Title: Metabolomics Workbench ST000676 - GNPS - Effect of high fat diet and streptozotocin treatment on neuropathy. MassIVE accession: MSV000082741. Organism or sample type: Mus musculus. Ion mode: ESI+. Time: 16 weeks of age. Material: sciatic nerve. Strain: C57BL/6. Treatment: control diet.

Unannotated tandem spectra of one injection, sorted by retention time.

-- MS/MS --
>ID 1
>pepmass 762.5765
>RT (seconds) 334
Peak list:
184.0721 | 16
577.5154 | 11
621.4867 | 6
704.5225 | 100
762.5782 | 87

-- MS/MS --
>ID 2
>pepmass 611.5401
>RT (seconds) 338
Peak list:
307.3019 | 1
327.0754 | 1
383.1385 | 3
439.2037 | 16
495.2631 | 11
551.3281 | 27
611.5382 | 100

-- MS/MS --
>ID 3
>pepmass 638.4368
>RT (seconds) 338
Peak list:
88.1124 | 14
223.0501 | 3
279.1140 | 3
335.1788 | 3
453.1275 | 3
509.1829 | 17
565.2457 | 14
621.3068 | 100
638.4324 | 83

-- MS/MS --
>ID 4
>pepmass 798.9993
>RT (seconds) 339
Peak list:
149.0209 | 14
167.0320 | 5
184.0697 | 5
279.1559 | 12
327.2932 | 11
391.2874 | 37
507.3849 | 9
600.5838 | 10
613.5165 | 100
614.5227 | 31
618.5907 | 20
619.5189 | 20
636.5982 | 7
739.4668 | 5
739.5101 | 5
745.5934 | 5
780.6268 | 10
780.6617 | 19

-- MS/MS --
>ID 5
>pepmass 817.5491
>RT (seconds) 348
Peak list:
184.0724 | 36
219.1737 | 40
364.1833 | 5
470.2216 | 4
526.2924 | 7
619.5883 | 7
628.5390 | 18
632.3404 | 6
632.5691 | 6
637.5921 | 10
688.4009 | 13
730.5350 | 17
744.4604 | 11
759.5668 | 29
772.5244 | 4
799.6490 | 43
800.5215 | 6
817.5487 | 100

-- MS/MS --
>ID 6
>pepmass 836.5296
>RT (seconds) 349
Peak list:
651.5329 | 100
695.5026 | 13
836.5404 | 65

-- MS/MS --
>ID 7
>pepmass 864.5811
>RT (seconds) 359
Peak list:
679.5651 | 100
806.5694 | 22
864.5762 | 70

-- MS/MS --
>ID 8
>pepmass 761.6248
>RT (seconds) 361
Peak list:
184.0725 | 82
185.0755 | 9
575.5046 | 5
576.5078 | 45
604.5386 | 9
619.5325 | 3
620.5319 | 38
649.5165 | 4
703.5761 | 100

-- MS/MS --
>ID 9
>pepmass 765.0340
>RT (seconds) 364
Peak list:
184.0719 | 6
337.2726 | 12
603.5339 | 3
623.5023 | 100
624.5066 | 62
706.5361 | 20
707.5373 | 11
765.0296 | 8

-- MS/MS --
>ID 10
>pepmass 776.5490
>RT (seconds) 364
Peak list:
184.0723 | 13
591.5336 | 100
635.5038 | 8

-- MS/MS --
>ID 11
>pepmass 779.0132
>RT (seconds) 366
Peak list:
184.0735 | 40
591.5427 | 14
592.5347 | 20
593.5479 | 100
594.5474 | 19
595.4725 | 48
596.4702 | 29
603.5628 | 35
604.5330 | 20
706.5237 | 18
706.5458 | 29
719.4582 | 53
728.5385 | 13
763.4537 | 11
764.4459 | 12
764.5680 | 31
776.5128 | 16
779.0245 | 83

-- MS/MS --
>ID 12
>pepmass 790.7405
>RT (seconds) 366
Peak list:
184.0736 | 23
369.3521 | 15
404.3879 | 8
603.5356 | 13
604.5403 | 19
605.5433 | 100
649.5167 | 14
707.5516 | 4
732.5562 | 44

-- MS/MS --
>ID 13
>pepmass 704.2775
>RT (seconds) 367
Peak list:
184.0724 | 100
185.0754 | 10

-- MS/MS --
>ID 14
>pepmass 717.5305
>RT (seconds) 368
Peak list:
184.0733 | 100
185.0768 | 7
545.4556 | 5
576.4919 | 3
669.4501 | 11
682.5646 | 9
700.5764 | 4
706.5391 | 63

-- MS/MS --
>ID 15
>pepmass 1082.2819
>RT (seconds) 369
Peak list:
184.0692 | 7
669.4733 | 4
704.5671 | 4
706.5391 | 11
707.5486 | 4
728.4767 | 4
728.5193 | 77
729.4948 | 14
729.5140 | 4
729.5372 | 18
729.5636 | 13
729.6297 | 20
730.5353 | 5
730.5818 | 9
732.5604 | 9
751.5714 | 9
1082.2889 | 100

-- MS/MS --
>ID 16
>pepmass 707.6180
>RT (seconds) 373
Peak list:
124.9994 | 3
184.0728 | 100
185.0758 | 28
705.2875 | 5

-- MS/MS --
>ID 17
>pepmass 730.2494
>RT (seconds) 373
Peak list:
184.0727 | 100
185.0764 | 9

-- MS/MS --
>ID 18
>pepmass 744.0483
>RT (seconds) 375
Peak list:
184.0724 | 50
309.2411 | 9
313.2762 | 16
547.4639 | 9
547.4838 | 8
549.4982 | 12
563.5181 | 5
565.4888 | 5
571.4731 | 10
572.4862 | 5
602.5323 | 5
695.4475 | 14
696.4673 | 8
725.5564 | 10
732.5519 | 100
733.5532 | 94
734.5688 | 7
744.0466 | 30

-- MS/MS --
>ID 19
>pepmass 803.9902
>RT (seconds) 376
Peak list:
184.0731 | 72
603.5483 | 12
604.5382 | 32
604.6245 | 8
605.5326 | 7
605.6037 | 10
618.5524 | 100
619.5577 | 10
621.4637 | 7
621.4825 | 7
623.6186 | 21
640.6245 | 6
641.6204 | 22
732.5549 | 6
745.4807 | 22
758.5926 | 14
782.5605 | 19
783.5762 | 19

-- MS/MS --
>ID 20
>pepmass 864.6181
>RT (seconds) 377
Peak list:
184.0728 | 9
679.5647 | 38
806.5701 | 100

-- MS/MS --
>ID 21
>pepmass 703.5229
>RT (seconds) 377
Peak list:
184.0729 | 100
523.5306 | 3
577.5169 | 93
685.5628 | 5

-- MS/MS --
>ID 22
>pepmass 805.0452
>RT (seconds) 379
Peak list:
146.9816 | 6
184.0720 | 23
313.2736 | 3
441.2277 | 3
489.2411 | 3
599.5060 | 7
619.5699 | 4
621.4830 | 100
622.4926 | 20
689.6456 | 4
717.5827 | 7
745.4767 | 76
746.4844 | 21
754.5317 | 4

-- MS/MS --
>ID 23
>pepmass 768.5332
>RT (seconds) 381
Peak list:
579.5344 | 100
627.5199 | 16
751.5492 | 9

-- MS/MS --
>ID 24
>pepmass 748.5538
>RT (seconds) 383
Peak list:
184.0730 | 4
203.1783 | 4
269.2249 | 3
361.2742 | 100
388.2619 | 69
462.2972 | 3
484.2811 | 11
605.5474 | 5
607.5085 | 46
730.5180 | 6

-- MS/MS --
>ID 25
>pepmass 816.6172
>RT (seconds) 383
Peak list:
184.0731 | 12
631.5642 | 55
675.5334 | 5
758.5694 | 100

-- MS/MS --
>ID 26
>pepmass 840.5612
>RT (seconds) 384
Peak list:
184.0726 | 4
655.5654 | 100
699.5346 | 85
782.5699 | 37
840.5627 | 96

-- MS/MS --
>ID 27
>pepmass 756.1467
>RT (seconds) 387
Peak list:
184.0728 | 100
185.0817 | 5
546.5265 | 4
549.5034 | 4
558.5225 | 15
572.4648 | 8
576.5295 | 17
576.5560 | 3
594.5433 | 4
614.5248 | 7
629.5368 | 4
696.4636 | 9
696.5353 | 6
731.6071 | 8
738.5874 | 77
753.5726 | 18
754.5181 | 5
754.5481 | 5

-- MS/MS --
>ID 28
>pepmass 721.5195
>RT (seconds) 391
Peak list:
184.0729 | 58
185.0751 | 9
285.2423 | 33
286.2456 | 23
313.2738 | 33
314.2770 | 30
523.4720 | 26
524.4754 | 100
541.4808 | 8
542.4861 | 32
704.5419 | 5

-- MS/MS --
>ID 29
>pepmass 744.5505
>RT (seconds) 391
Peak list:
184.0723 | 4
264.2681 | 11
534.5255 | 4
546.5247 | 21
548.5406 | 3
564.5341 | 28
582.5432 | 8
601.5207 | 7
602.5198 | 13
603.5280 | 89
726.5881 | 62
744.5556 | 100

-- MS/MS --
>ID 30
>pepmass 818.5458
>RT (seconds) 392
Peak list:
184.0732 | 12
631.5638 | 10
632.5690 | 20
633.5717 | 100
638.6054 | 4
675.5269 | 4
676.5419 | 8
677.5396 | 47
759.5573 | 3
760.5763 | 44
